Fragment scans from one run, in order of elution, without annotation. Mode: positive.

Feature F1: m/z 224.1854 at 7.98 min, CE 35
mz: 154.0630 165.0318 178.0470 182.8889 196.2477 203.9432 206.2119 207.0821 207.9909
height: 20 23 103 999 59 32 102 750 213

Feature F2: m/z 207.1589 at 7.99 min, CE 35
mz: 88.9753 133.0676 145.0791 149.0532 150.9426 161.1112 177.1348 179.0376 189.0607 190.9708
height: 211 483 293 31 999 49 33 32 213 37

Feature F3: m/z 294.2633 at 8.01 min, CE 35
mz: 249.0066 252.9807
height: 999 22

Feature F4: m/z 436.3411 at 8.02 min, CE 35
mz: 149.1132 150.0738 391.1362 392.0975 409.1993 419.3995
height: 26 25 230 999 25 46

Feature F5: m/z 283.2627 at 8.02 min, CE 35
mz: 88.8891 95.0070 108.9915 133.0893 134.9068 177.0524 213.1140 241.9667 247.2653 265.2033
height: 113 149 134 475 159 311 118 167 369 999

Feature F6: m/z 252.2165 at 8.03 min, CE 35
mz: 130.9994 150.9973 189.1730 192.2399 207.1098 210.2421 210.9612 224.0903 234.0420 235.0583
height: 20 69 28 22 999 21 205 44 260 43

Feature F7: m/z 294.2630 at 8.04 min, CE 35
mz: 249.0623 253.0633 276.0721
height: 999 39 46

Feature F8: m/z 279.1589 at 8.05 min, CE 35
mz: 148.9236 166.9912 204.1996 204.8887 223.0986 233.0047 238.0038 251.3080 260.3278 261.2600
height: 376 238 88 999 62 60 112 47 91 286

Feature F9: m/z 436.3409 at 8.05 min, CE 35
mz: 150.0490 381.1554 390.9358 392.0834
height: 44 57 76 999

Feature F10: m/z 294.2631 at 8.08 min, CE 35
mz: 248.9509 252.7861 276.2200
height: 999 25 39

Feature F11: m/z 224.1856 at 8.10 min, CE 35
mz: 178.0653 182.8856 196.1238 200.7991 205.9738 207.0893 208.0761 210.0903
height: 61 999 25 70 75 895 218 27

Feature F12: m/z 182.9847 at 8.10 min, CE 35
mz: 105.0040 122.9967 141.8686 164.9983
height: 28 30 999 45

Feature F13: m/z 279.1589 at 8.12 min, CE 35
mz: 148.9726 151.1215 166.9826 204.1840 204.9234 221.1261 222.8363 233.1661 237.8447 261.2199
height: 372 57 96 82 999 108 48 44 165 241

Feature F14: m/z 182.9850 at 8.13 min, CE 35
mz: 123.0486 141.8990 164.9115
height: 31 999 55

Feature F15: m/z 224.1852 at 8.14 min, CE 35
mz: 177.9811 180.0134 182.9751 196.0760 200.7701 205.9967 207.0663 208.0521
height: 61 21 999 27 78 84 889 181

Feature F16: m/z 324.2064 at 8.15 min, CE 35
mz: 212.1013 213.1306 268.1443 269.1203 280.1450 307.2392
height: 21 23 571 999 30 37

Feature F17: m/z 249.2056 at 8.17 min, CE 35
mz: 101.0215 114.9831 116.9630 133.0543 159.0450 172.9505 174.9956 193.0766 203.0694 231.0720
height: 49 276 106 21 28 999 50 54 53 124

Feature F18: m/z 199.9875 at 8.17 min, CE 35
mz: 158.8345 182.1307
height: 999 35

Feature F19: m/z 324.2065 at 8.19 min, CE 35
mz: 212.0648 213.1654 268.1311 269.2275 280.1316 307.0356
height: 27 27 652 999 29 60

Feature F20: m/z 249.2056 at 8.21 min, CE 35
mz: 101.0020 114.8406 116.9438 132.9505 172.9163 174.9202 191.2328 193.0625 203.0104 230.9554
height: 53 302 125 23 999 70 22 30 34 129

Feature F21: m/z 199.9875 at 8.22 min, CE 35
mz: 97.0083 158.9120 182.0568
height: 20 999 42

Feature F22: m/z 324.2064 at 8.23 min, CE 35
mz: 212.1178 213.1904 268.1412 269.1645 307.1685
height: 24 27 584 999 37

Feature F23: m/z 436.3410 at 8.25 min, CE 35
mz: 148.9291 390.9665
height: 22 999

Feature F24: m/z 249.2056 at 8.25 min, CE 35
mz: 100.8661 114.9932 116.8717 133.0338 173.1255 174.8403 193.1200 203.0669 230.9534
height: 87 257 116 37 999 82 38 31 123

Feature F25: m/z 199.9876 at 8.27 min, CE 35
mz: 158.8527 182.0220
height: 999 30

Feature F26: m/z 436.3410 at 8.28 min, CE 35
mz: 278.7908 390.4513 391.1119
height: 30 149 999

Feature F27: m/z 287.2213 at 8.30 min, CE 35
mz: 111.0181 174.9243 203.0803 223.1118 225.0950 241.9423 246.1284 259.1936 269.1749 269.8729
height: 164 785 667 367 650 308 331 519 999 194

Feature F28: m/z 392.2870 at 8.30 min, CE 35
mz: 148.9270 149.9523 166.9749 168.0306 278.9343 279.7738 350.9474 374.2924 375.1571 382.8440
height: 999 473 213 107 67 220 47 59 42 82

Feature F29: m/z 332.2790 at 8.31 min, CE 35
mz: 128.0177 205.9529 269.1898 285.9556 287.0568 290.6973 303.8873 313.6889 315.2576 318.8749
height: 88 94 154 88 103 429 85 999 101 76

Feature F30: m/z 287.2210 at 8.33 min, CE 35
mz: 111.0544 174.8285 187.0961 199.2489 200.9668 203.0686 222.9826 225.0492 241.2275 269.2850
height: 220 449 413 186 132 753 315 349 331 999

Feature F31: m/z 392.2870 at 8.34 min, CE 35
mz: 148.9688 150.0158 166.8313 167.9068 278.9626 280.0023 302.8479 347.2533 349.3997 373.8711
height: 999 563 154 70 58 210 48 93 29 75

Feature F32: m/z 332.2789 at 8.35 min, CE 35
mz: 197.2375 209.2012 246.1908 253.9764 256.2281 272.0667 286.0721 287.0741 290.8666 313.6879
height: 117 54 44 95 45 81 164 276 134 999

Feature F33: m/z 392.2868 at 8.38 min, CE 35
mz: 148.9802 150.0476 167.0634 167.9731 279.1097 280.0536 347.2495 354.9149 374.2016 375.2330
height: 999 856 368 187 120 310 36 75 90 56

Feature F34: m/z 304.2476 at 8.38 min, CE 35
mz: 199.1603 204.0592 240.9883 258.2268 259.0848 262.8221 263.8997 268.9805 285.9127 286.8765
height: 80 28 87 125 71 535 85 65 334 999

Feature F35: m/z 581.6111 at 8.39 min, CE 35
mz: 236.9156 242.8780 253.2244 316.3602 477.2034 511.3320 538.9523 540.4195 564.0089
height: 228 137 350 121 437 274 314 178 999

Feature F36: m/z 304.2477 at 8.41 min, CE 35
mz: 135.0376 180.0715 233.1712 259.1488 262.8730 263.9140 276.1755 280.7013 286.0110 286.7305
height: 54 54 53 206 831 256 59 161 366 999

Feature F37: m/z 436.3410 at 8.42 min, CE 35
mz: 260.2922 287.0387 391.0423 392.0712 392.8610 395.8050 396.7411 419.2497
height: 46 26 122 999 28 64 37 26

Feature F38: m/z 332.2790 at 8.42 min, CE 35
mz: 175.0782 197.8700 209.2433 227.1608 256.1082 269.0611 286.9235 313.1989 313.9738 314.8496
height: 71 102 161 80 89 133 208 416 999 162

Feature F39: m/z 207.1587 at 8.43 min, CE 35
mz: 88.9496 122.9620 132.9980 144.9876 147.0789 150.9587 160.9539 176.1443 179.0100 189.1588
height: 187 36 453 319 34 999 52 52 39 181

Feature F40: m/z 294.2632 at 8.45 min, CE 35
mz: 173.1466 249.0069 276.0890
height: 29 999 35

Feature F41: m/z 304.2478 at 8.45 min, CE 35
mz: 199.1649 245.0750 259.0371 262.8746 263.9645 273.0378 276.8465 286.2551 286.9424 289.0497
height: 72 57 104 999 95 60 70 755 968 61

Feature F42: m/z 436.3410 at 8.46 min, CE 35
mz: 149.8821 261.0140 279.8706 344.8986 372.7747 391.0797 392.0860 395.1740 409.6640 418.6981
height: 41 64 50 26 45 288 999 47 43 51

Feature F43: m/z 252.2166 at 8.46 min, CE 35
mz: 117.0170 151.0208 192.1015 207.0138 211.0660 223.9988 231.8638 233.8973 235.0711 237.8306
height: 29 115 27 999 222 85 22 199 106 21

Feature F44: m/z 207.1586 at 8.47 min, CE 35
mz: 88.9896 100.9673 133.0064 137.0283 145.0773 151.0564 160.9768 176.1042 178.9870 189.0811
height: 246 30 542 24 336 999 41 40 47 196

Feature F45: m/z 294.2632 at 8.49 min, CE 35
mz: 249.0132 252.9790 276.1390
height: 999 22 25

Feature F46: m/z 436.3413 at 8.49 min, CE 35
mz: 148.8782 283.1035 319.1559 351.4016 358.8570 378.1258 390.8319 392.1657 395.9474 419.2564
height: 27 33 31 27 34 28 130 999 39 79

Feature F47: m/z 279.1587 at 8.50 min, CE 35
mz: 148.9503 166.8355 201.0309 204.8813 209.0602 222.8708 237.7465 243.2729 251.1952 261.2013
height: 191 69 41 999 42 41 94 70 56 260

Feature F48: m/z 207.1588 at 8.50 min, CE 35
mz: 88.9676 122.9324 133.0157 145.0475 151.0829 161.0096 165.0567 176.0396 179.0656 188.9907
height: 228 26 501 401 999 36 30 54 37 213

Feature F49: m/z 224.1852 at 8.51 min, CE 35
mz: 154.1660 165.0754 178.0447 182.9201 195.9978 204.0191 205.9362 207.1265 208.1185
height: 26 27 57 999 38 38 50 946 145

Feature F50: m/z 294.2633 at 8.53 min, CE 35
mz: 249.0086 252.7560 275.9412
height: 999 27 45

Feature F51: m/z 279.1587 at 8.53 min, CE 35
mz: 119.0349 149.0410 159.1142 163.0291 166.8755 204.8093 232.8766 237.2476 251.1981 261.1696
height: 30 414 30 27 80 999 36 28 43 239

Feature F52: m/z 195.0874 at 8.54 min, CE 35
mz: 88.9973 133.0527 137.9628 148.9874 151.1405 163.1967 166.9536 177.0448
height: 128 121 999 23 42 26 21 117

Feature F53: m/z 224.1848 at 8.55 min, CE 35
mz: 152.1106 165.1105 177.1583 177.9448 182.9930 200.7819 206.0565 207.0985 208.1019 210.0900
height: 28 46 28 89 999 48 109 972 162 46

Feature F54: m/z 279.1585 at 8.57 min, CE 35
mz: 147.0036 148.9699 167.1399 201.0444 204.1021 204.9211 233.0343 238.0630 250.9022 261.0395
height: 57 199 85 52 70 999 88 54 36 191

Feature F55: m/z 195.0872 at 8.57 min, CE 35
mz: 88.8886 109.9525 133.0730 138.0023 151.1124 177.0886
height: 107 26 138 999 43 126

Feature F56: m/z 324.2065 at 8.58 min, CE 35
mz: 212.1409 213.1573 268.1375 269.1902 280.0379 307.1267
height: 27 21 464 999 36 34

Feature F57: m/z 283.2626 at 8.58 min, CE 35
mz: 88.9056 94.9029 109.1090 133.0570 135.0400 163.0607 177.1669 241.0952 247.2354 265.2781
height: 190 196 115 401 194 123 279 152 389 999

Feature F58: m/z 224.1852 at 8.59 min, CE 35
mz: 177.9723 182.8119 200.8446 203.9913 206.0810 207.0756 208.0019
height: 65 971 27 35 119 999 174

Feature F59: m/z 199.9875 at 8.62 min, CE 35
mz: 158.9033 182.1692 183.0199
height: 999 24 20

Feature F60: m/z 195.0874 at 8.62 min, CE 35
mz: 88.9771 133.0147 138.0397 151.0294 177.0546
height: 138 108 999 46 142

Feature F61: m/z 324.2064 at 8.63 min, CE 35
mz: 212.2403 213.1368 268.1332 269.2599 307.0806
height: 27 29 491 999 38

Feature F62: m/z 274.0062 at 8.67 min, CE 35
mz: 135.0774 161.1851 173.0864 177.1709 215.0514 228.9208 232.9140 238.2746 256.0443 256.9871
height: 163 305 267 170 214 287 356 170 999 703

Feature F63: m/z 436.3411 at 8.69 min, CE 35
mz: 148.9882 278.8061 390.9481 418.1316
height: 38 23 999 26

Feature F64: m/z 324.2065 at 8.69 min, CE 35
mz: 212.0975 268.1749 279.0372
height: 29 999 30

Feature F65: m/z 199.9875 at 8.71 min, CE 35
mz: 83.0198 158.9384 183.0323
height: 21 999 25

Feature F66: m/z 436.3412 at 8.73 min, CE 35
mz: 391.0298
height: 999

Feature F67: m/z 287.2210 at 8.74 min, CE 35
mz: 163.1780 174.8246 203.0777 215.1990 223.0455 225.0562 240.9370 245.9693 269.3130 270.1014
height: 222 198 726 140 382 541 184 389 999 158

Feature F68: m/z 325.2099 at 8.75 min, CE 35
mz: 212.1907 213.1605 268.1428 269.1725 279.9463 307.1207
height: 24 28 520 999 20 25

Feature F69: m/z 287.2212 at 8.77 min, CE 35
mz: 125.0047 145.0470 161.1455 175.0370 199.1500 203.0316 225.0107 245.2335 259.1860 269.3132
height: 285 272 276 860 292 823 589 308 288 999

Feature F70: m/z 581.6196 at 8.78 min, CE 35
mz: 220.9996 265.1200 476.9857 522.7989 535.2131 536.1106 539.4233 553.6057 563.1347 564.0192
height: 106 262 122 336 216 209 97 164 999 215

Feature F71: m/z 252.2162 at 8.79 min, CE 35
mz: 133.1066 151.1122 175.1153 205.9888 207.1479 210.1288 210.9854 217.1588 234.2015 235.1595
height: 41 72 39 57 999 26 152 63 236 81

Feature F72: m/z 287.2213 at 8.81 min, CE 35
mz: 124.9710 163.0115 174.8300 199.2208 203.0181 224.9985 241.0875 245.9836 259.0988 269.3152
height: 198 170 331 236 719 655 193 290 388 999

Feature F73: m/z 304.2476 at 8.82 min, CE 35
mz: 169.9955 182.8900 199.2429 224.8953 258.8003 262.7607 263.8104 286.1964 286.9661 298.1925
height: 59 89 74 84 237 605 65 719 999 54

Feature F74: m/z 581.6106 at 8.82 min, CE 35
mz: 221.1601 352.0335 371.7747 418.3146 440.3250 518.0460 534.6369 545.7694 564.1984 564.8315
height: 293 279 307 309 430 278 363 349 999 935

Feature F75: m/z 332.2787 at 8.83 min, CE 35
mz: 141.1694 200.0432 227.2221 236.0418 269.3287 287.3095 290.9660 292.0209 298.9554 314.2488
height: 131 129 125 112 219 483 179 134 125 999

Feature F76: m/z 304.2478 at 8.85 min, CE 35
mz: 199.0422 241.0147 258.1519 258.9400 262.1337 262.7780 263.9717 280.7604 286.1243 286.8856
height: 175 76 114 124 159 620 57 199 461 999

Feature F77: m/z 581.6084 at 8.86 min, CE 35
mz: 313.1547 314.2484 388.9950 396.8160 436.8980 484.1623 522.7449 543.7678 563.3470 564.0967
height: 337 405 264 232 426 445 999 303 503 364

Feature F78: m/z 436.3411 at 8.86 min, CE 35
mz: 260.3199 390.4665 391.9652 396.1701 419.4947
height: 25 35 999 31 26

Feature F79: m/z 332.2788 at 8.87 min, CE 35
mz: 158.9955 176.9140 252.8638 255.1119 257.9962 269.0855 290.9437 313.2376 314.1251 315.2489
height: 55 114 81 86 74 177 241 450 999 158

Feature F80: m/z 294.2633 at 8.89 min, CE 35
mz: 249.1281
height: 999

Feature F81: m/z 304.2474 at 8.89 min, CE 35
mz: 97.0885 199.2493 258.0776 259.0117 262.7979 263.8812 280.9386 285.9416 286.7294 287.3564
height: 43 37 173 83 385 120 99 239 999 33

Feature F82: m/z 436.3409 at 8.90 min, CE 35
mz: 176.9931 310.8127 378.1649 391.3974 392.0948 396.0230 418.9348
height: 30 24 67 380 999 52 66

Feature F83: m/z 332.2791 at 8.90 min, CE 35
mz: 254.1306 254.8381 268.9390 273.1963 286.3242 287.1263 290.7820 304.2022 313.2859 314.0064
height: 132 155 204 89 313 108 438 198 262 999

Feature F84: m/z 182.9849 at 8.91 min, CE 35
mz: 88.9027 104.9082 121.0697 123.0753 126.8717 137.0004 138.9356 147.0323 155.0981 165.0246
height: 45 397 113 443 75 110 186 122 262 999

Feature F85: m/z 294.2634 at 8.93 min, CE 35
mz: 173.0544 249.0298 276.1517
height: 31 999 30

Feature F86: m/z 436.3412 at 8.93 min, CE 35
mz: 259.8457 283.3149 350.7077 391.9669 397.0186 402.3252 410.9721 419.3209
height: 21 40 21 999 59 30 35 113

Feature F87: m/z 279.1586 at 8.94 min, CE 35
mz: 148.9168 166.8833 204.2394 204.9567 223.0681 233.0539 235.0569 237.8354 243.2572 261.2053
height: 282 114 160 999 38 59 35 135 56 187

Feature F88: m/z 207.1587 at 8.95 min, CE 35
mz: 88.9740 122.9929 132.9004 145.0972 151.0586 161.0262 189.0029
height: 227 29 483 326 999 36 199

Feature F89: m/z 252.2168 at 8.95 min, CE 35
mz: 104.0732 133.0973 141.0971 151.1069 175.1993 196.0478 207.2027 210.8950 233.9813 234.9993
height: 28 28 28 100 45 70 999 120 199 100

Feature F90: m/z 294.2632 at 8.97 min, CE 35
mz: 249.1084 252.9152 276.0745
height: 999 23 31

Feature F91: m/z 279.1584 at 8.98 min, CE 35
mz: 148.9313 166.9893 204.1415 204.8702 221.1020 237.2353 237.9409 242.9829 251.2531 261.1082
height: 357 130 163 999 48 63 62 57 73 248

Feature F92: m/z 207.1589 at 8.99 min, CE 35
mz: 88.9756 100.9189 131.0785 133.0705 145.0906 151.0487 176.0459 179.0353 189.0683 191.1409
height: 252 31 38 481 319 999 36 35 174 37

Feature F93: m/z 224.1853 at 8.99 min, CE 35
mz: 164.0499 178.0426 182.9166 200.9467 206.0140 207.0915 208.1101
height: 24 73 911 94 77 999 211

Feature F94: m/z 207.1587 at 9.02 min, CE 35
mz: 88.9930 100.9485 107.0470 123.0003 133.0461 145.0406 151.0426 160.9692 178.8964 189.0351
height: 186 30 26 31 464 264 999 34 39 181

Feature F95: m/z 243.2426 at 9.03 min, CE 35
mz: 152.9610 169.1036 172.0298 198.2092 200.8954 201.8402 207.2437 215.0701 225.1378 226.0441
height: 124 147 260 999 99 343 116 147 884 158

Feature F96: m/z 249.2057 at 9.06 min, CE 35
mz: 100.8958 114.8458 116.9507 123.0225 172.9608 174.9174 193.1816 202.9884 231.0577
height: 54 389 89 27 999 69 24 32 149

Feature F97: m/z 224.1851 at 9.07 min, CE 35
mz: 164.9911 178.0094 178.9748 182.8754 196.1579 200.8250 207.0179 208.0166
height: 49 116 20 999 24 48 837 199

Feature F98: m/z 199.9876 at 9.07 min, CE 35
mz: 84.0508 97.0705 111.0397 158.9482 181.0552 181.9578
height: 27 33 29 999 24 42

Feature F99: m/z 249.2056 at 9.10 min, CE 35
mz: 101.0536 115.0704 116.8852 173.0975 174.9691 230.9726
height: 63 253 112 999 73 122

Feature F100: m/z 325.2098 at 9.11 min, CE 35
mz: 212.0912 268.0955 269.2264 307.1026
height: 23 449 999 42

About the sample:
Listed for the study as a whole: Petroselinum crispum, blank sample
Mass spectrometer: LTQ-FT (Thermo Fisher Scientific)
This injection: cultivar: Paramount; treatment: greenhouse grown, 34S labeled; organism: Petroselinum crispum; tissue: shoot
Title: LC-MS analysis of parsley
